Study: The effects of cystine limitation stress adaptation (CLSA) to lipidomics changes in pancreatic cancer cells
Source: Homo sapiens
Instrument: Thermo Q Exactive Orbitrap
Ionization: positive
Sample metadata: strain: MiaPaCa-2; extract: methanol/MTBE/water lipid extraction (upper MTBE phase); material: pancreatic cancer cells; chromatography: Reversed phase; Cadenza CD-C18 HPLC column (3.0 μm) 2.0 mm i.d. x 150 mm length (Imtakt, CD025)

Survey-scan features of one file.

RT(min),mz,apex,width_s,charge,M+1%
7.25,187.0966,5.7e5,41,-,-
7.25,174.1126,3.3e5,31,-,-
7.28,286.1650,5.1e5,46,-,-
7.28,437.3736,4.0e5,13,-,-
7.32,157.0859,5.6e5,25,-,-
7.32,383.3995,4.4e5,13,-,-
7.36,282.2791,1.5e6,19,-,-
7.43,273.1695,4.6e5,48,-,-
7.43,286.2377,3.8e5,8,-,-
7.46,536.3073,3.6e5,29,-,-
7.50,270.2791,4.8e5,24,-,-
7.50,202.1438,3.5e5,45,-,-
7.53,366.2487,6.4e5,99,-,-
7.53,163.1329,3.8e5,26,-,-
7.57,182.9852,6.9e5,15,-,-
7.57,341.1573,3.8e5,20,-,-
7.60,334.2223,1.6e6,456,-,-
7.60,452.2854,4.9e5,38,-,-
7.60,472.2908,4.5e5,34,-,-
7.60,578.3897,4.0e5,51,-,-
7.65,344.2068,7.8e5,292,-,-
7.65,478.2646,5.2e5,13,-,-
7.65,480.2807,5.0e5,51,-,-
7.65,437.2937,3.9e5,16,-,-
7.65,524.3067,3.9e5,60,-,-
7.65,255.1225,3.7e5,39,-,-
7.65,225.1122,3.3e5,17,-,-
7.69,350.2537,2.1e6,392,1,21
7.69,318.2275,1.5e6,384,-,-
7.69,375.2573,8.0e5,227,-,-
7.69,300.1806,7.3e5,451,-,-
7.69,424.3421,6.7e5,20,1,23
7.69,349.2412,5.5e5,23,-,-
7.69,284.2949,5.0e5,13,-,-
7.69,338.1808,4.7e5,38,-,-
7.69,243.1228,4.6e5,33,-,-
7.69,442.2801,3.3e5,33,-,-
7.73,436.3550,3.2e6,22,1,30
7.73,420.2593,2.9e6,481,-,-
7.73,450.3066,8.2e5,329,-,-
7.73,448.3272,7.3e5,302,-,-
7.73,384.2744,5.2e5,191,-,-
7.73,345.2466,4.6e5,48,-,-
7.73,331.2309,3.9e5,42,-,-
7.73,452.3946,3.3e5,12,-,-
7.76,144.1747,3.8e6,28,-,-
7.76,346.2224,2.5e6,481,1,23
7.76,420.2960,1.9e6,398,-,-
7.76,490.3013,7.4e5,282,-,-
7.76,304.2482,6.2e5,301,-,-
7.76,576.3745,5.2e5,60,-,-
7.76,451.2733,3.8e5,11,-,-
7.76,201.1122,3.5e5,45,-,-
7.76,409.2264,3.3e5,17,-,-
7.79,328.2482,8.3e5,148,-,-
7.79,392.3007,5.1e5,194,-,-
7.79,536.3071,4.3e5,23,-,-
7.79,444.2596,3.4e5,34,-,-
7.83,357.2999,5.7e5,16,-,-
7.83,193.1435,3.5e5,21,-,-
7.88,182.9853,7.6e5,32,-,-
7.88,302.1599,6.8e5,270,-,-
7.88,393.2676,5.3e5,62,-,-
7.88,526.2860,4.2e5,81,-,-
7.88,507.3360,3.5e5,17,-,-
7.92,319.1946,7.8e5,377,-,-
7.92,450.3577,6.6e5,76,-,-
7.92,458.3114,6.5e5,78,-,-
7.92,504.3170,6.3e5,102,-,-
7.92,319.2308,3.8e5,21,-,-
7.92,292.2117,3.6e5,17,-,-
7.92,479.3046,3.5e5,17,-,-
7.92,564.3019,3.5e5,39,-,-
7.96,362.2537,3.7e6,475,-,-
7.96,388.2694,2.9e6,456,-,-
7.96,448.2906,2.9e6,382,-,-
7.96,348.2380,2.7e6,478,-,-
7.96,432.2958,2.6e6,384,-,-
7.96,364.2330,2.3e6,478,-,-
7.96,476.3221,2.0e6,378,-,-
7.96,320.2067,1.8e6,478,-,-
7.96,464.3733,1.8e6,50,-,-
7.96,298.3467,1.7e6,23,-,-
7.96,464.3226,1.6e6,292,-,-
7.96,400.2694,1.2e6,392,-,-
7.96,374.2901,1.1e6,384,1,27
7.96,400.3786,1.0e6,17,-,-
7.96,374.2174,9.1e5,323,-,-
7.96,408.2961,8.9e5,81,-,-
7.96,430.2801,8.6e5,376,-,-
7.96,550.3866,8.4e5,17,-,-
7.96,336.2379,8.2e5,255,-,-
7.96,550.3588,7.4e5,34,-,-
7.96,377.2367,6.6e5,130,-,-
7.96,434.3115,5.7e5,45,-,-
7.96,378.2849,5.3e5,14,-,-
7.96,421.2990,5.2e5,86,-,-
7.96,406.2072,4.7e5,57,-,-
7.96,304.2998,4.2e5,19,-,-
7.96,466.3011,4.1e5,40,-,-
